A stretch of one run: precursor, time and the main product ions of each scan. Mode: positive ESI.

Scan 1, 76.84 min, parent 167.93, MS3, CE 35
97.877 (536)
107.940 (740)
109.946 (10000)
121.886 (523)
123.927 (719)
126.040 (6641)
127.012 (1469)
138.015 (1447)
140.138 (910)
149.930 (5391)

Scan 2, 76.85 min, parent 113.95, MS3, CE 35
95.916 (10000)

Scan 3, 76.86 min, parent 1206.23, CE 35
358.352 (797)
749.695 (646)
947.473 (1975)
1035.644 (2008)
1076.385 (3662)
1082.191 (3035)
1104.987 (803)
1158.754 (673)
1182.210 (10000)
1187.837 (2976)
1188.853 (4146)

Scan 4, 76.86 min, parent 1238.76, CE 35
776.476 (2448)
791.865 (2266)
1010.732 (1492)
1058.425 (3596)
1068.659 (2917)
1102.233 (2634)
1130.369 (4348)
1136.422 (1536)
1149.743 (2708)
1158.875 (1804)
1172.968 (7061)
1190.900 (2273)
1214.597 (9570)
1220.462 (10000)

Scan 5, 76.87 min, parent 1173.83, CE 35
464.042 (937)
547.377 (3496)
611.536 (2434)
749.685 (1388)
774.257 (3655)
960.295 (4919)
999.237 (5386)
1001.354 (5757)
1016.462 (4209)
1028.477 (9009)
1059.585 (4424)
1088.173 (10000)
1097.523 (1266)
1155.567 (1893)

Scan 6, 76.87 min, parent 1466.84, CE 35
613.614 (4333)
621.662 (3035)
689.966 (2036)
740.794 (6162)
1348.792 (5312)
1407.908 (10000)
1449.102 (4163)

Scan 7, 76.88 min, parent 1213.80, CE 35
892.912 (4099)
906.288 (3037)
958.711 (2957)
964.281 (3337)
988.808 (3044)
991.657 (2944)
996.475 (3042)
997.403 (3247)
1041.320 (4670)
1058.509 (10000)
1070.293 (3201)
1184.383 (5913)
1192.223 (2932)
1195.175 (6240)

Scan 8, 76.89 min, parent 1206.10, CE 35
551.374 (889)
706.652 (1595)
755.704 (1494)
881.328 (1760)
905.639 (3369)
1047.175 (1343)
1147.709 (10000)
1152.146 (1359)
1152.920 (1771)
1160.899 (837)
1169.658 (427)
1172.242 (1423)

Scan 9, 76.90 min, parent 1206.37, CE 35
1008.358 (693)
1058.699 (410)
1070.561 (974)
1076.630 (685)
1082.957 (466)
1088.900 (512)
1101.608 (742)
1154.907 (477)
1158.565 (1570)
1175.161 (602)
1182.017 (1047)
1184.419 (1671)
1187.958 (10000)
1189.877 (450)

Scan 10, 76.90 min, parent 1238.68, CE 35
361.252 (1997)
972.673 (5156)
980.553 (2004)
992.925 (6401)
1025.717 (2996)
1095.520 (3518)
1097.787 (1682)
1130.733 (4915)
1138.465 (1680)
1148.394 (2454)
1188.310 (1857)
1191.147 (4045)
1216.893 (5278)
1220.114 (10000)

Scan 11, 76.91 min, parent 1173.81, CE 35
352.716 (1390)
407.495 (799)
495.157 (1138)
521.266 (3652)
920.600 (1366)
960.421 (2502)
966.162 (1648)
1060.828 (4678)
1140.292 (1211)
1143.243 (862)
1150.148 (2432)
1151.837 (10000)
1155.636 (6338)
1158.322 (4497)

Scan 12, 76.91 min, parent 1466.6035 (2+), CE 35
1805.205 (5225)
1900.150 (6074)
1913.207 (2496)
1918.010 (8970)
1934.538 (3208)
1940.386 (2479)
1951.587 (3870)
1962.394 (2076)
1963.846 (3423)
1970.649 (3894)
1984.903 (7153)
1987.229 (1971)
1989.172 (5840)
1994.582 (10000)

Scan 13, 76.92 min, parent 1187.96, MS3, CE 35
443.396 (10000)
707.175 (3789)

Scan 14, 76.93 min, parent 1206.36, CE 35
1014.330 (605)
1035.172 (784)
1048.204 (917)
1053.044 (601)
1076.474 (717)
1082.338 (1318)
1115.803 (1279)
1154.796 (1489)
1156.952 (651)
1158.490 (3196)
1182.274 (2277)
1184.531 (3022)
1187.905 (10000)
1188.843 (614)

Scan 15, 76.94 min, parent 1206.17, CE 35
474.527 (2136)
571.639 (1300)
636.184 (569)
882.792 (841)
989.829 (5439)
1018.558 (1161)
1025.380 (568)
1135.470 (1317)
1141.569 (5815)
1184.459 (1123)
1188.028 (10000)
1191.185 (2563)

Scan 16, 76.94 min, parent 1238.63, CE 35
500.248 (1082)
733.248 (965)
734.867 (661)
738.230 (2551)
742.269 (872)
871.418 (2010)
1068.738 (6108)
1078.009 (2954)
1177.134 (1798)
1216.544 (660)
1220.255 (10000)
1221.317 (1221)

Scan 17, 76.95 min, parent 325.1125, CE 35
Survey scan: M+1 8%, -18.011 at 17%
126.921 (251)
144.902 (245)
162.971 (334)
246.985 (215)
252.879 (346)
268.204 (10000)
269.281 (3816)
271.009 (836)
288.305 (574)
288.999 (4692)
307.095 (1241)

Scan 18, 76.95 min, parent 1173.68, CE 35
460.670 (10000)
712.016 (8926)
744.091 (7446)
994.034 (4482)
995.268 (3567)
1017.848 (4004)
1089.489 (6348)
1155.528 (2610)
1156.583 (9600)

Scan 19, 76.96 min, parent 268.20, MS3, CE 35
212.040 (10000)
213.106 (1224)
252.163 (967)

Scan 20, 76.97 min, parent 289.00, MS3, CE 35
109.005 (6577)
173.019 (3308)
203.194 (966)
211.004 (8271)
231.021 (1423)
232.250 (7002)
234.995 (1462)
240.929 (4019)
252.637 (7534)
253.255 (9858)
258.455 (1193)
271.362 (7290)
284.052 (10000)

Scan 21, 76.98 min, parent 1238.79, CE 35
660.460 (930)
762.538 (933)
900.387 (1464)
996.450 (988)
1124.721 (1473)
1130.777 (883)
1155.741 (2042)
1186.721 (1819)
1187.500 (1055)
1190.976 (4260)
1208.454 (1769)
1214.610 (2781)
1216.646 (2306)
1220.393 (10000)

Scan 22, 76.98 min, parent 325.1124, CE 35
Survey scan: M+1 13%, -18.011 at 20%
144.935 (454)
162.874 (679)
212.001 (243)
222.133 (360)
225.065 (350)
235.125 (299)
253.007 (905)
258.225 (354)
258.879 (1063)
268.201 (10000)
269.277 (7231)
270.953 (1592)
288.812 (7788)
307.192 (1359)

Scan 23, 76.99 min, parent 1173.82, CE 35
618.177 (515)
892.708 (1346)
954.295 (2869)
999.386 (1050)
1003.380 (828)
1022.457 (662)
1047.413 (905)
1059.167 (1390)
1105.754 (2057)
1124.390 (1174)
1126.363 (1340)
1155.483 (10000)
1156.262 (609)
1156.881 (939)

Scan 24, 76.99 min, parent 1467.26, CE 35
463.093 (10000)
857.622 (5137)
1449.584 (8784)

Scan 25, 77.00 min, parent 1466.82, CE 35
912.363 (10000)
941.027 (4167)
945.742 (8599)
1352.611 (9556)
1448.646 (1626)

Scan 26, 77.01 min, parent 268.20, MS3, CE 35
121.069 (349)
195.937 (249)
212.099 (10000)
213.467 (929)

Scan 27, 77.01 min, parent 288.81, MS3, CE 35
154.823 (2563)
158.000 (4224)
176.079 (5791)
209.054 (4758)
229.006 (1504)
240.887 (1476)
246.465 (2284)
271.163 (10000)

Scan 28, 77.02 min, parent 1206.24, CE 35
907.116 (1100)
918.552 (1552)
955.878 (1243)
958.890 (1832)
1006.771 (824)
1041.267 (2712)
1148.286 (960)
1154.749 (1162)
1158.545 (3174)
1169.977 (800)
1178.240 (1145)
1182.027 (1919)
1184.127 (1205)
1187.802 (10000)

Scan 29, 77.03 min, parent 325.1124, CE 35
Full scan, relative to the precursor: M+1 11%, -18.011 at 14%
144.850 (358)
162.820 (615)
212.051 (402)
247.056 (221)
253.021 (332)
259.194 (285)
268.152 (10000)
269.184 (4226)
270.973 (1455)
288.877 (5830)
307.146 (1470)

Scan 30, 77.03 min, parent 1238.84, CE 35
694.437 (1920)
923.234 (2532)
974.365 (2045)
1042.408 (9419)
1073.758 (2158)
1115.325 (3179)
1130.614 (3589)
1187.627 (4119)
1196.474 (2502)
1202.573 (1417)
1214.626 (10000)
1217.154 (1209)
1220.769 (3811)
1221.639 (5908)

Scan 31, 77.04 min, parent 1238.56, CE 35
648.625 (1560)
718.826 (1826)
1035.017 (10000)

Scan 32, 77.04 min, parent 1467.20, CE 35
542.424 (3091)
742.464 (3613)
873.424 (3462)
1125.075 (10000)
1180.869 (8125)
1182.784 (1694)
1332.688 (2810)
1430.484 (8696)
1442.936 (3054)
1450.029 (2532)

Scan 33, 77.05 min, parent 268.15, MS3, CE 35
212.060 (10000)
252.221 (1001)

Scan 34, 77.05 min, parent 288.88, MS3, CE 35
97.043 (2291)
176.888 (7578)
240.821 (2515)
253.124 (10000)
271.006 (8335)

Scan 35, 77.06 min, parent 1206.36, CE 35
748.386 (304)
749.402 (1115)
793.787 (349)
996.270 (518)
1008.412 (1256)
1102.360 (505)
1119.031 (861)
1158.611 (2585)
1171.734 (955)
1178.625 (253)
1182.077 (2788)
1183.705 (1481)
1184.486 (2273)
1187.898 (10000)

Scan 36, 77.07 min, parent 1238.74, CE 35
660.781 (1033)
845.630 (1527)
990.514 (1110)
1007.466 (2700)
1033.579 (3047)
1077.161 (5430)
1080.138 (1937)
1136.246 (2505)
1187.227 (6997)
1191.190 (2827)
1192.282 (1926)
1199.686 (4829)
1216.779 (10000)
1220.570 (609)

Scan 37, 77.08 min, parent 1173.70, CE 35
579.232 (5571)
722.422 (1787)
829.546 (1255)
862.607 (4246)
904.482 (2649)
916.379 (1031)
975.422 (1522)
993.413 (3325)
1024.516 (1090)
1032.468 (4456)
1122.253 (7358)
1125.826 (10000)
1142.995 (6133)
1151.968 (8521)

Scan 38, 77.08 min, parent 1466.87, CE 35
873.570 (3052)
975.456 (10000)

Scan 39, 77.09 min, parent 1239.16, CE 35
927.837 (821)
1050.629 (692)
1068.296 (457)
1074.656 (1219)
1137.053 (475)
1142.881 (415)
1153.384 (862)
1155.534 (469)
1171.396 (487)
1191.348 (2223)
1195.240 (424)
1214.999 (2825)
1217.258 (1183)
1220.453 (10000)

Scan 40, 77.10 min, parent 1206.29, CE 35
953.764 (1139)
986.195 (1393)
1002.324 (1145)
1007.454 (883)
1041.373 (1299)
1064.730 (1354)
1073.149 (1887)
1076.400 (969)
1082.641 (1148)
1158.390 (1981)
1169.409 (928)
1184.334 (3679)
1188.055 (10000)
1189.241 (1368)

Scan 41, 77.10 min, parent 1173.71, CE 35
415.252 (3945)
809.076 (6675)
1125.932 (2494)
1148.164 (1039)
1150.826 (10000)
1152.777 (970)
1155.973 (757)

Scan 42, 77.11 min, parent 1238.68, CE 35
379.467 (938)
636.347 (693)
775.138 (2133)
1045.948 (2710)
1049.180 (312)
1220.197 (10000)

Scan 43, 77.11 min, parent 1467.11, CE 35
711.536 (3594)
962.135 (6226)
1440.165 (10000)
1449.581 (4714)

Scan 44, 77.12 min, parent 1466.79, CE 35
945.832 (10000)
1218.697 (3062)
1446.006 (3901)

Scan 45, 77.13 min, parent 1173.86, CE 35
862.474 (1187)
922.984 (1058)
975.498 (1300)
1010.161 (457)
1022.201 (1199)
1035.654 (875)
1064.950 (1244)
1105.525 (1109)
1109.037 (443)
1126.371 (1885)
1135.970 (1527)
1137.379 (593)
1155.462 (10000)
1156.629 (558)

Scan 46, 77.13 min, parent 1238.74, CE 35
565.442 (1166)
951.725 (1210)
954.970 (1464)
1101.740 (766)
1130.232 (1659)
1188.367 (1772)
1190.910 (6211)
1199.695 (1335)
1207.322 (822)
1220.435 (10000)

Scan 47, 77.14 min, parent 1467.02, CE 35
396.143 (6353)
1173.409 (10000)

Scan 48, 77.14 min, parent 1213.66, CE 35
573.431 (2208)
785.570 (6001)
880.121 (2070)
930.062 (3320)
952.527 (1989)
968.739 (10000)
1011.236 (6611)
1058.218 (6963)
1095.348 (6558)
1119.162 (2810)
1125.757 (9795)
1159.614 (1550)
1172.739 (2034)
1189.984 (3989)

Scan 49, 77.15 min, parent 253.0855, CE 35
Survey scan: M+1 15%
126.890 (827)
128.924 (2147)
140.909 (1156)
151.014 (10000)
153.013 (751)
177.009 (870)
179.071 (1166)
188.911 (995)
207.154 (2598)
217.036 (3865)
225.208 (2593)
235.123 (8564)
238.061 (1658)
253.088 (6221)

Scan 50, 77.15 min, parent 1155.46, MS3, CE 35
455.591 (3042)
712.599 (1886)
1000.290 (10000)
1142.120 (5913)

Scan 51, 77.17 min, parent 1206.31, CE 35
626.697 (875)
749.949 (581)
964.728 (673)
980.614 (884)
1046.154 (673)
1076.282 (2172)
1082.607 (2238)
1095.661 (1359)
1139.003 (1522)
1158.676 (3137)
1180.852 (1847)
1182.315 (4124)
1187.978 (10000)
1189.090 (1703)

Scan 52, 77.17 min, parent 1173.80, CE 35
574.267 (4014)
748.621 (6104)
755.636 (3987)
849.924 (5298)
886.647 (2128)
960.342 (10000)
1037.156 (1855)
1057.065 (3516)
1145.904 (4778)

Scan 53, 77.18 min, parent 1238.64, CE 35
785.877 (591)
1220.217 (10000)

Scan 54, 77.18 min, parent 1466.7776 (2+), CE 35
1888.928 (5894)
1890.651 (3643)
1923.677 (3215)
1935.748 (2979)
1940.436 (8496)
1947.254 (5176)
1958.069 (10000)
1975.859 (5679)
1977.766 (3323)
1984.291 (4580)
1986.675 (9697)
1989.688 (3440)
1992.261 (6216)
1994.922 (7446)

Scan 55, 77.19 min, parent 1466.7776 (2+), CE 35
1922.606 (2017)
1924.725 (1760)
1939.003 (10000)
1946.188 (1876)
1952.783 (8828)
1958.535 (8657)
1961.981 (1816)
1970.342 (1309)
1972.495 (2003)
1982.339 (1606)
1988.105 (1290)
1989.166 (4343)
1994.214 (1843)
1995.604 (9482)

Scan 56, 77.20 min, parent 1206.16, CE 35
359.320 (745)
736.615 (494)
877.653 (798)
1044.663 (1759)
1047.446 (781)
1119.179 (764)
1160.108 (583)
1173.340 (5298)
1181.469 (1866)
1182.230 (5151)
1184.136 (2325)
1187.888 (10000)
1188.766 (584)
1198.096 (495)

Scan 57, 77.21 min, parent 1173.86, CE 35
893.517 (1211)
921.199 (1406)
942.291 (2568)
948.085 (1130)
960.203 (1127)
1010.778 (1237)
1093.850 (2749)
1096.719 (1469)
1106.154 (1686)
1122.431 (1926)
1126.211 (3652)
1146.541 (3306)
1148.374 (1190)
1155.484 (10000)

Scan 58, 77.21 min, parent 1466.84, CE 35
1451.366 (10000)

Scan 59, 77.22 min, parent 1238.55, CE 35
595.423 (3132)
623.251 (5098)
949.490 (5049)
1007.494 (2776)
1100.938 (8135)
1102.276 (1737)
1167.664 (1951)
1185.347 (7808)
1208.580 (3435)
1220.339 (10000)

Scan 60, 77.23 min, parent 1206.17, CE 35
382.686 (2233)
838.811 (3672)
847.350 (905)
861.456 (999)
873.327 (10000)
990.093 (8145)
1036.728 (1788)
1169.446 (8906)
1184.933 (1665)
1187.776 (2255)

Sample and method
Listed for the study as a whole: food metagenome, blank sample
MS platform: LTQ-FT (Thermo Fisher Scientific)
Sample: food: Honey; organism: food metagenome
Title: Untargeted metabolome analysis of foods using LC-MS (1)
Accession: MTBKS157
